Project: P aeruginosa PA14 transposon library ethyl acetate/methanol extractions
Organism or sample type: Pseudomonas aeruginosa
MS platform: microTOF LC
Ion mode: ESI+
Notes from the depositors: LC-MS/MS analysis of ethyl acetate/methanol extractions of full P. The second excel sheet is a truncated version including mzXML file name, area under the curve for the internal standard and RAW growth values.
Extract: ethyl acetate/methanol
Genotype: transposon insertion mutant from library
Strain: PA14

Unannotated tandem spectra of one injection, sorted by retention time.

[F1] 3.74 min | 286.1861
132.038|21 144.047|25 156.077|16 159.068|92 160.075|19 162.050|34 171.073|16 172.078|50 173.063|14 174.051|23 175.063|38 177.043|19 183.064|38 184.074|74 185.082|16 186.067|27 188.074|16 198.087|64 200.069|16 202.084|20 210.099|18 212.100|15 214.120|18 235.169|19 240.134|31 241.149|16 268.177|33 270.184|100

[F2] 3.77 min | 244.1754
93.055|4 121.056|3 128.062|3 130.068|3 145.057|2 146.058|2 147.061|2 151.077|3 155.981|4 158.066|5 159.068|56 160.073|5 172.076|30 173.081|6 174.095|3 175.060|7 176.077|2 184.076|11 185.081|9 186.085|6 187.096|2 195.924|4 196.925|2 198.098|3 202.093|3 211.005|3 242.157|9 244.172|100

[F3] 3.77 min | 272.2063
104.048|6 130.068|5 158.061|6 159.070|50 160.072|11 163.888|5 165.943|4 168.084|4 172.075|23 173.079|5 174.082|5 175.061|30 176.069|4 184.077|32 185.080|27 186.092|10 188.068|5 198.089|5 199.090|5 209.951|6 217.085|5 248.941|5 270.185|86 272.203|100

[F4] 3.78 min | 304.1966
102.094|8 130.068|8 146.066|6 158.058|12 159.069|16 172.082|8 174.053|14 175.064|13 176.069|8 184.076|20 186.051|8 188.068|8 202.087|10 217.019|9 234.104|9 256.194|10 269.178|7 278.130|9 286.184|100 287.189|9 289.946|12 304.196|5

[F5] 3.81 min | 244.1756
69.050|5 120.055|6 130.068|8 146.060|16 147.069|4 158.065|4 159.070|100 160.071|6 168.076|4 172.077|44 173.081|12 174.061|5 175.065|5 184.075|35 185.083|4 186.094|5 198.098|5 215.098|6 242.151|12

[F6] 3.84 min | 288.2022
97.070|8 144.085|7 156.080|8 159.070|68 162.056|19 172.077|34 173.087|8 174.053|14 175.062|37 176.065|7 182.099|10 183.074|13 184.077|40 185.082|28 186.079|26 187.099|7 188.068|20 197.086|11 198.091|40 199.089|14 203.091|7 225.112|8 241.139|14 242.149|12 268.165|10 270.186|100 271.189|35 286.182|84

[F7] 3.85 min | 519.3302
114.104|9 130.068|6 135.124|4 160.083|5 162.057|8 186.007|5 200.113|6 237.042|5 244.177|7 258.154|19 259.154|9 260.165|100 261.163|15 262.166|6 272.198|4 286.181|6 304.839|5 311.080|5 336.877|4 371.228|6 374.675|7 398.878|4 399.018|8 404.191|5 409.875|10 413.509|8 468.441|6 469.904|6

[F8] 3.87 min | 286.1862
144.047|19 146.074|21 147.079|16 155.072|21 159.069|69 160.076|37 162.056|29 170.092|15 171.064|13 172.074|42 174.056|20 175.059|38 183.069|41 184.075|100 185.082|30 186.060|45 189.085|15 196.952|15 198.094|82 199.100|34 200.085|14 202.084|18 212.107|39 216.101|14 226.118|27 240.134|18 268.170|13 270.194|57

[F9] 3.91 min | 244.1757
117.057|3 130.066|5 146.064|4 159.070|100 160.074|24 168.079|7 172.077|41 173.079|11 174.087|3 175.060|8 176.064|4 177.035|3 184.076|69 185.083|24 186.081|7 188.083|3 198.090|4 199.096|8 200.071|3 215.137|2 216.889|3 242.156|35

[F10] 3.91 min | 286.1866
67.979|18 118.059|18 128.062|19 130.068|18 146.068|23 158.062|22 159.072|58 160.074|84 162.059|74 163.051|23 172.076|76 174.071|20 175.058|61 183.072|48 184.081|43 188.067|60 198.093|100 200.096|18 202.087|32 212.117|31 226.123|23 230.123|23 230.936|27 240.131|32 242.150|30 244.168|35 268.168|36 270.205|32

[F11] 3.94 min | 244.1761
130.065|4 158.062|3 159.069|100 160.072|11 172.077|36 173.081|10 184.077|5 242.157|4

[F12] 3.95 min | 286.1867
120.048|15 147.069|20 158.066|21 159.069|76 160.074|39 162.054|40 163.049|26 169.086|20 170.065|15 171.081|16 174.056|33 175.062|28 176.071|38 183.069|42 184.076|100 185.084|16 188.072|47 198.093|70 199.006|16 199.091|18 200.068|18 202.087|16 212.109|44 240.133|52 254.162|22 258.157|16 270.189|17 284.164|16

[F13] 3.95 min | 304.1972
146.064|7 158.061|22 159.070|33 160.068|9 162.058|6 167.070|5 172.083|8 174.051|13 176.068|21 184.073|20 185.082|9 186.051|6 187.087|6 198.097|20 199.094|7 200.059|6 210.090|4 212.106|6 238.120|7 244.167|8 246.954|6 268.165|10 269.179|6 276.199|7 284.233|5 286.184|100 287.182|46 292.917|8

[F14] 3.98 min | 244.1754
120.048|6 130.068|12 131.015|8 132.082|7 146.062|7 159.068|100 160.072|11 168.085|9 170.964|12 172.076|80 173.082|33 175.069|16 184.074|6 185.079|7 186.056|22 189.080|8 198.090|6 199.074|8 202.079|4 242.154|13

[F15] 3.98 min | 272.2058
117.071|3 147.065|2 158.063|3 159.070|58 160.074|17 168.082|5 170.057|2 172.078|35 173.082|9 174.061|6 175.064|12 182.917|2 184.076|72 185.086|28 186.088|11 187.094|11 188.074|5 198.091|11 199.091|3 203.091|3 215.127|3 231.149|2 256.174|3 269.189|2 270.186|100

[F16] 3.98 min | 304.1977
134.060|4 147.952|5 156.085|7 158.066|13 159.072|8 160.075|6 162.060|9 168.085|6 172.075|7 175.056|6 176.069|12 180.066|8 184.076|10 185.087|4 186.060|6 189.080|4 192.063|6 198.096|12 200.052|6 215.099|7 217.086|5 226.128|5 240.141|11 242.031|6 286.183|100 287.193|20 304.194|26

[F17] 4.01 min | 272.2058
105.045|2 130.068|2 139.170|2 140.920|2 142.073|2 146.060|2 147.064|3 154.069|1 157.082|1 159.072|31 160.070|9 162.058|1 168.079|3 172.078|19 173.084|3 175.059|2 176.984|2 184.077|20 185.085|14 186.082|5 187.097|1 188.077|4 198.085|6 199.101|2 200.105|3 230.113|1 270.186|48 272.202|100

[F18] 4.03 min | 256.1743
104.915|11 120.046|34 146.066|26 147.067|19 155.075|15 159.068|100 162.050|17 169.069|12 172.078|42 174.056|23 175.064|85 176.094|15 184.079|36 185.083|7 186.055|84 188.067|37 198.091|14 242.150|18 252.947|16 256.174|50

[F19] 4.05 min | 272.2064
145.049|4 148.868|3 158.061|5 159.069|100 160.072|11 163.065|2 168.076|6 169.077|4 171.072|2 172.077|41 173.079|4 175.062|10 183.073|2 184.078|63 185.083|23 186.090|14 187.096|6 188.072|3 188.975|2 198.095|6 199.097|3 212.102|3 215.090|2 270.188|61

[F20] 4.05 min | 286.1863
131.073|11 133.043|8 146.057|19 158.059|30 159.067|100 160.079|8 162.059|16 170.094|19 171.064|8 172.073|33 174.057|16 175.061|30 176.071|10 184.075|77 185.084|12 187.059|14 188.070|28 189.089|13 198.094|34 199.097|19 200.070|12 202.090|21 211.079|11 212.111|17 213.119|8 219.921|8 240.133|8 254.147|7

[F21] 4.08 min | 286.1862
130.068|10 131.073|7 146.061|24 156.080|11 157.085|15 158.062|17 159.068|100 162.054|25 172.077|37 174.051|8 175.066|46 176.065|15 183.068|19 184.075|79 185.093|11 186.062|30 187.057|10 188.073|33 197.086|12 198.092|64 199.091|19 212.104|23 226.117|7 230.123|7 240.144|19 270.180|8 270.918|7 284.200|10

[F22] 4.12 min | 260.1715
130.068|3 146.060|19 147.069|22 158.059|3 159.067|4 162.058|2 172.079|3 175.064|100 176.067|15 186.060|4 188.071|21 189.077|4 202.085|3

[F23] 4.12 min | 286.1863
146.060|22 157.050|10 158.061|34 159.069|100 160.073|38 162.054|30 172.077|31 173.080|18 174.057|16 175.061|47 176.072|31 183.064|45 184.078|43 185.075|15 186.079|30 188.073|16 198.093|98 199.097|31 200.076|32 202.093|10 212.110|21 214.122|13 226.123|17 240.134|16 252.008|14 268.167|12 270.188|31 284.203|30

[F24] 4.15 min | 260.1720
146.062|12 147.070|14 148.069|4 159.069|5 175.063|100 176.069|9 186.061|5 188.072|21 189.077|3 258.178|2

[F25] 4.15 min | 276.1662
130.068|4 133.058|5 146.061|4 147.063|4 150.060|4 159.075|18 160.073|7 161.069|4 162.058|3 172.083|6 173.088|3 174.087|5 175.060|51 176.064|8 186.090|4 187.096|5 188.072|12 189.077|5 200.132|4 201.107|4 202.083|15 203.100|4 215.081|4 228.097|3 230.936|4 237.285|3 273.209|9 274.186|100

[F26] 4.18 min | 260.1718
146.061|12 147.069|20 175.065|100 176.068|15 188.071|17 189.077|4

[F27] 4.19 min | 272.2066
132.079|3 147.061|2 158.061|3 159.069|100 160.071|10 168.081|9 172.077|55 173.082|11 175.064|11 182.092|3 183.065|3 184.077|70 185.083|36 186.088|23 187.096|3 188.075|4 198.091|8 199.099|8 212.109|3 270.187|93

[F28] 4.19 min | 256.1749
97.070|8 129.059|9 130.068|12 146.060|38 147.067|15 158.058|8 159.069|65 160.070|13 168.084|14 172.083|21 174.062|18 175.064|100 176.060|10 184.074|16 185.081|13 186.057|90 186.173|10 188.073|25 199.088|19 200.059|6 201.088|7 202.093|6 203.909|12 204.105|8 216.091|8 229.118|10 234.934|8 240.140|6

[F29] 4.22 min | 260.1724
146.060|13 147.069|23 175.064|100 176.068|12 188.072|17 189.077|5

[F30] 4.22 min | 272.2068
120.048|2 130.066|3 145.051|2 158.057|2 159.069|100 160.072|10 162.057|2 168.083|6 172.077|42 173.084|11 175.063|10 184.076|67 185.082|35 186.087|15 188.073|5 198.092|6 200.105|4 212.139|2 214.117|4 270.187|82

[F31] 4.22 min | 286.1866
120.043|8 130.061|10 146.062|13 147.067|11 158.059|14 159.070|91 160.073|22 162.056|37 172.078|34 173.089|7 175.060|29 176.079|11 182.099|12 183.068|29 184.075|100 185.081|24 186.063|28 188.075|21 196.072|9 198.093|94 199.096|20 200.082|8 212.107|26 224.112|8 226.127|12 240.134|10 268.171|9 284.204|16

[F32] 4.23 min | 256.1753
117.071|5 146.055|15 147.070|28 158.066|8 159.070|44 160.081|9 162.057|6 168.078|14 172.077|29 174.053|8 175.061|89 176.069|13 177.043|6 181.111|5 184.076|100 184.152|7 185.081|33 186.057|55 187.061|7 188.071|21 189.080|6 192.072|6 196.130|6 198.093|12 198.916|8 199.924|5 200.083|11 202.084|7

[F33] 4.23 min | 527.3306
146.053|6 175.064|7 211.132|5 244.177|5 256.168|4 258.184|15 260.164|10 270.187|100 271.190|19 272.208|14 273.852|5 284.222|5 348.773|6 357.203|4 358.180|6 381.267|5

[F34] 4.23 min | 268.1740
95.052|2 158.059|7 159.068|45 160.068|4 168.079|12 170.057|3 172.076|25 173.081|5 183.064|4 184.076|100 185.084|45 186.090|14 198.092|15 199.098|6 208.936|2 211.098|2

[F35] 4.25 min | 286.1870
130.064|8 144.045|6 146.064|9 156.080|9 158.061|23 159.069|100 160.078|15 162.056|32 172.077|29 174.056|13 175.063|45 176.071|13 183.068|23 184.078|59 185.082|20 186.082|20 187.059|6 188.070|22 196.077|6 198.092|77 199.096|30 200.073|12 201.079|9 212.111|13 214.122|10 226.122|13 240.142|17 268.171|6

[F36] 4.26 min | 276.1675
146.060|6 147.071|3 147.154|2 156.077|3 158.058|3 159.067|17 160.067|6 162.065|2 168.175|3 172.079|7 173.081|3 175.063|54 176.072|7 177.068|2 178.053|2 186.095|3 187.102|4 188.070|17 189.077|6 202.088|10 216.100|2 228.132|3 230.113|2 273.208|8 274.184|100 276.164|10

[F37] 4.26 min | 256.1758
118.066|18 127.011|11 128.077|8 130.068|10 146.060|46 147.069|9 159.070|87 160.078|24 170.040|11 172.070|20 174.070|11 175.067|57 176.062|9 176.898|10 184.076|10 185.083|8 186.053|100 188.067|21 200.071|32 201.070|19 252.954|7

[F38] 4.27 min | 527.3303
169.053|7 179.195|9 211.126|7 258.192|22 260.167|6 268.165|6 270.185|100 271.186|9 272.204|19 274.190|10 291.076|7 315.967|8 357.194|6 381.258|6 402.450|8 450.165|15 472.797|8 501.065|6 512.905|8 527.327|17

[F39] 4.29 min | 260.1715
146.061|16 147.069|19 148.074|2 174.057|2 175.064|100 176.068|14 186.057|4 187.059|4 188.072|24 189.078|5 258.179|3

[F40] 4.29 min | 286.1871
147.067|6 156.080|8 158.062|15 159.069|100 160.073|12 162.055|18 170.064|6 171.065|12 172.076|20 173.082|12 174.052|8 175.063|38 176.073|16 183.070|22 184.078|40 185.084|20 186.083|14 187.064|8 188.072|13 194.100|5 198.092|59 199.098|9 202.085|5 212.105|9 226.123|8 240.138|12 268.170|4 284.200|8

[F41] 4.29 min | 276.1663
77.050|2 104.055|2 116.053|2 130.068|5 134.082|2 146.061|14 147.070|13 158.062|6 159.070|30 160.072|11 162.050|11 172.081|5 173.077|9 175.062|78 176.066|8 177.068|4 179.050|2 186.092|10 188.076|8 189.082|2 200.104|3 202.094|6 232.129|2 255.063|3 258.150|2 273.207|10 274.181|100 276.165|16

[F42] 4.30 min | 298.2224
120.048|13 158.066|19 159.067|92 160.071|22 172.076|100 173.082|21 174.052|16 185.083|24 186.066|23 186.173|13 198.099|14 199.060|18 210.094|17 211.098|20 212.099|12 214.921|15 223.109|16 225.113|14 226.108|21 227.145|17 246.043|13 248.951|21 288.883|15 296.201|52

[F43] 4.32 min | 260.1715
104.053|2 130.064|3 133.052|3 146.062|13 147.066|15 175.064|100 176.067|14 186.055|15 187.056|2 188.070|18 189.077|5 200.073|4 258.150|9

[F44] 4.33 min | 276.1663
116.052|3 119.065|2 146.061|17 147.072|4 158.057|3 159.070|11 160.116|3 161.075|4 162.056|2 173.079|8 174.068|2 175.063|60 176.067|5 177.085|3 186.096|5 188.071|20 189.083|6 190.080|3 191.048|2 200.095|3 202.085|16 203.092|6 247.064|2 256.173|3 259.160|4 273.207|15 274.184|100 276.167|16

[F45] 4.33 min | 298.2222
145.051|9 146.058|8 156.020|9 158.064|26 159.068|100 160.072|21 172.077|77 173.078|16 174.053|9 175.065|22 178.045|10 183.124|10 184.074|20 185.083|10 186.083|22 199.095|7 201.115|9 214.097|15 217.076|9 296.197|28

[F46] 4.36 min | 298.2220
79.054|7 131.073|6 145.047|6 146.058|13 158.066|6 159.068|100 160.083|6 162.049|7 172.081|35 173.085|9 174.072|9 181.094|8 182.064|6 183.076|6 184.074|6 186.089|5 197.077|6 198.102|8 199.095|10 204.045|8 212.945|8 216.109|7 224.103|6 225.112|7 226.123|7 228.141|8 261.093|8 296.206|22

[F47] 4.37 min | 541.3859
158.061|2 159.077|3 165.090|4 184.100|3 255.286|3 266.966|2 269.121|3 270.186|100 271.190|17 272.201|81 272.991|2 273.207|13 284.200|3 286.178|6 314.224|2 339.878|3 351.839|2 498.158|2 509.000|3

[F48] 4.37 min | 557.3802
159.061|7 184.074|13 189.001|7 189.071|8 211.079|8 263.043|8 270.186|100 271.184|28 272.205|99 273.196|9 276.177|7 284.203|9 285.211|6 286.178|64 287.189|14 288.196|37 295.102|6 298.220|10 326.868|10 370.798|9 390.457|8 398.916|9 415.182|6 489.842|9

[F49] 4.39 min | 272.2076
159.069|100 160.072|11 168.082|6 172.076|51 173.082|8 175.063|4 184.077|57 185.083|26 186.090|11 198.093|5 270.186|70

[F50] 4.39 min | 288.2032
130.065|6 144.050|4 146.059|11 158.062|10 159.068|100 160.072|19 162.057|33 163.057|5 172.077|23 173.083|5 174.055|4 175.062|24 176.069|11 183.067|8 184.077|25 185.084|11 186.087|22 188.071|8 189.076|4 198.092|31 199.095|10 200.103|4 202.086|4 212.106|4 226.125|6 240.141|5 270.185|6 286.182|72

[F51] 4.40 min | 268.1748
158.061|3 159.069|47 168.081|16 172.076|21 173.080|5 183.071|3 184.077|100 185.085|46 186.091|10 198.092|7 199.097|3
